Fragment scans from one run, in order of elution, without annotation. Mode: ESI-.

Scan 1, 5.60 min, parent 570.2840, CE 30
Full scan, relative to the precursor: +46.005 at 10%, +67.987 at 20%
strong (>30%): 526.2656 570.2889

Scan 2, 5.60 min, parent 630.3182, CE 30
strong (>30%): 630.3243
medium (5-30%): 587.1823

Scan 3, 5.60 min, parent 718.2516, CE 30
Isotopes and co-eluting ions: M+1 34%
strong (>30%): 587.1810
medium (5-30%): 130.0634

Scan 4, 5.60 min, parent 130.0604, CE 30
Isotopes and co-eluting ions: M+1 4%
strong (>30%): 41.0158 88.0407

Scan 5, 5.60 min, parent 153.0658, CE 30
strong (>30%): 41.0159 53.0283

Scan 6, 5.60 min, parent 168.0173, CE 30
strong (>30%): 41.0150

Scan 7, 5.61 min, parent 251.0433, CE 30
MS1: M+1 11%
strong (>30%): 109.0801

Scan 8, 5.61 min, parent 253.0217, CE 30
strong (>30%): 59.0153 68.0530 109.0775
medium (5-30%): 153.0670

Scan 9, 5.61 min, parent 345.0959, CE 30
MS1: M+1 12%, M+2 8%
strong (>30%): 220.8884

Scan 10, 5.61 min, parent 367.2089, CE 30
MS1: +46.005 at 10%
strong (>30%): 59.0158 153.0320 153.0714 162.0553 188.0343 210.1224 367.2138

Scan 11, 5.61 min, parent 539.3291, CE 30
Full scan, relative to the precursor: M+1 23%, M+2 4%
strong (>30%): 539.3327
medium (5-30%): 195.0892 228.1673 382.2364 515.3195
weak (<5%): 130.0664

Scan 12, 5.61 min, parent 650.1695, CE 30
strong (>30%): 61.9888 590.2109

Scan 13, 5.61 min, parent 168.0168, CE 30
strong (>30%): 41.0154

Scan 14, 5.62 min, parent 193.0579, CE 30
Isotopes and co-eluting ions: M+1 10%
strong (>30%): 59.0159 61.9901 71.0157 72.9954 76.9698 113.0248

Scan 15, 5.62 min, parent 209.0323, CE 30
strong (>30%): 57.0368 59.0134 61.9884 89.0249

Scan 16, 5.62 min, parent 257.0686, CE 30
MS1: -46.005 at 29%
strong (>30%): 59.0139 121.0423 127.0367 195.0218
medium (5-30%): 155.0345 158.9625

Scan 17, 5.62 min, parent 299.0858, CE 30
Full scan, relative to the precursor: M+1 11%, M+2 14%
strong (>30%): 88.0404
medium (5-30%): 130.0634

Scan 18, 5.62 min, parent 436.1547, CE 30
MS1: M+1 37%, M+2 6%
strong (>30%): 88.0415 130.0627 374.1685

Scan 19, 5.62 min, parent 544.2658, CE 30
strong (>30%): 500.2460
medium (5-30%): 544.2702

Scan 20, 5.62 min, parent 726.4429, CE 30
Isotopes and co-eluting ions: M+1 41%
strong (>30%): 726.4227 726.4623
medium (5-30%): 726.2991 726.4434

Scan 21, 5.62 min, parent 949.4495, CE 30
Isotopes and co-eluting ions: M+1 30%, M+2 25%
strong (>30%): 949.4399 949.4733

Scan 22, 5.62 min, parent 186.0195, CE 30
strong (>30%): 88.0397 99.0086 99.0548

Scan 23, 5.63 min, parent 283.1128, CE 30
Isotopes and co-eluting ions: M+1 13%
strong (>30%): 88.0401
medium (5-30%): 130.0612

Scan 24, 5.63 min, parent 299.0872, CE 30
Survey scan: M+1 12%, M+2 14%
strong (>30%): 88.0401
medium (5-30%): 130.0626

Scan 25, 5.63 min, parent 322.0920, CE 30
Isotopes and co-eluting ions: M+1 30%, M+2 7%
strong (>30%): 88.0399 130.0595

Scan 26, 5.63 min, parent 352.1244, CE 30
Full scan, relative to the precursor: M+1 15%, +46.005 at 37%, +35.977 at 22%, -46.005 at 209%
strong (>30%): 142.0498
medium (5-30%): 55.0193 83.0161

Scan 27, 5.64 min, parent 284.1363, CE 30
strong (>30%): 88.0391
medium (5-30%): 89.0437 130.0616 131.0446 131.0662

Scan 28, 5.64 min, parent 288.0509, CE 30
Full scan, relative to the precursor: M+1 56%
strong (>30%): 135.0297
medium (5-30%): 88.0386

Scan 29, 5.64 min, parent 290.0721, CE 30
strong (>30%): 70.0298 84.0455 141.0568 148.0045 159.0800 200.0529
medium (5-30%): 128.0379

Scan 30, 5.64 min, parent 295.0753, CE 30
strong (>30%): 59.0191

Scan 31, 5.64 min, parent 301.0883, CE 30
strong (>30%): 88.0415 130.0632
medium (5-30%): 148.0582

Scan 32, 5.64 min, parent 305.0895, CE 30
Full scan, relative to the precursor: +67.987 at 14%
strong (>30%): 59.0153 79.0183 88.0402 89.0238

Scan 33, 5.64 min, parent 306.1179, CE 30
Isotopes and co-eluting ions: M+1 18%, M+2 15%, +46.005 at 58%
strong (>30%): 88.0420
weak (<5%): 41.0133

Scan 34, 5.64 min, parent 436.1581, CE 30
strong (>30%): 88.0404 130.0623 283.1138

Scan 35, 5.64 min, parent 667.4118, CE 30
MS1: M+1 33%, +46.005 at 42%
strong (>30%): 667.4208
medium (5-30%): 667.3425 667.3870 667.4694

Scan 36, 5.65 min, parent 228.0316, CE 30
strong (>30%): 88.0410 222.9361 223.1362 223.9440 225.1458
medium (5-30%): 222.7507

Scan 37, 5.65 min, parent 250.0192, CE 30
strong (>30%): 249.9792 250.1431

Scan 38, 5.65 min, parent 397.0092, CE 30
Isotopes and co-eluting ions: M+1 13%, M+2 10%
strong (>30%): 317.0538
medium (5-30%): 335.0418
weak (<5%): 146.0867

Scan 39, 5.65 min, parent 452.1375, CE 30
strong (>30%): 130.0624 241.0972
medium (5-30%): 88.0391 241.0732

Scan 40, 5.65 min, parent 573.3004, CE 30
strong (>30%): 485.3088 573.2965
medium (5-30%): 88.0395 193.1049

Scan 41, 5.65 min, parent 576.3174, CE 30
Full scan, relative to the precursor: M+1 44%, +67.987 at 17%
strong (>30%): 576.3228

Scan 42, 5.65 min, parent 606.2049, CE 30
strong (>30%): 562.2405

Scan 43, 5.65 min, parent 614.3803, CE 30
strong (>30%): 570.3571 614.3829

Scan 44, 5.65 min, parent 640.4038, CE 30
strong (>30%): 640.3964
medium (5-30%): 610.3777

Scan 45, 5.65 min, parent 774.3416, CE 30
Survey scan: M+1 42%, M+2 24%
strong (>30%): 774.3505
weak (<5%): 730.3148

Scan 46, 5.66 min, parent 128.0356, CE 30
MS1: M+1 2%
strong (>30%): 86.0267

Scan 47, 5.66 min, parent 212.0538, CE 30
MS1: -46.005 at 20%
strong (>30%): 88.0391

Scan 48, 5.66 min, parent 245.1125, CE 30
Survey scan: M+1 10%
strong (>30%): 130.0878 138.9450
medium (5-30%): 109.0163 113.0359 116.9516 140.0710

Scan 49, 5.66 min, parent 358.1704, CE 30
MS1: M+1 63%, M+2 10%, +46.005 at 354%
strong (>30%): 152.0253

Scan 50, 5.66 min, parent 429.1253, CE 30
strong (>30%): 135.0332

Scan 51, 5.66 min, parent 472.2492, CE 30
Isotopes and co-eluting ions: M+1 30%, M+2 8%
strong (>30%): 442.2328 442.2776 454.2403 472.2498
medium (5-30%): 275.0855 341.1193 442.2480

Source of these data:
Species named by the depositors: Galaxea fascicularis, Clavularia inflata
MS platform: ABI Sciex 6600 TripleTOF
Method: HILIC, negative mode
Time: 72 h
Treatment: heat stress (33 °C)
Material: whole coral holobiont
Sample: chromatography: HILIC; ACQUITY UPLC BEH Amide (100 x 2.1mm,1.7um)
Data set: Lineage-Specific Thermal Tolerance Mechanisms in Stony and Soft Corals: Insights from Photophysiology and Metabolomics
Accession: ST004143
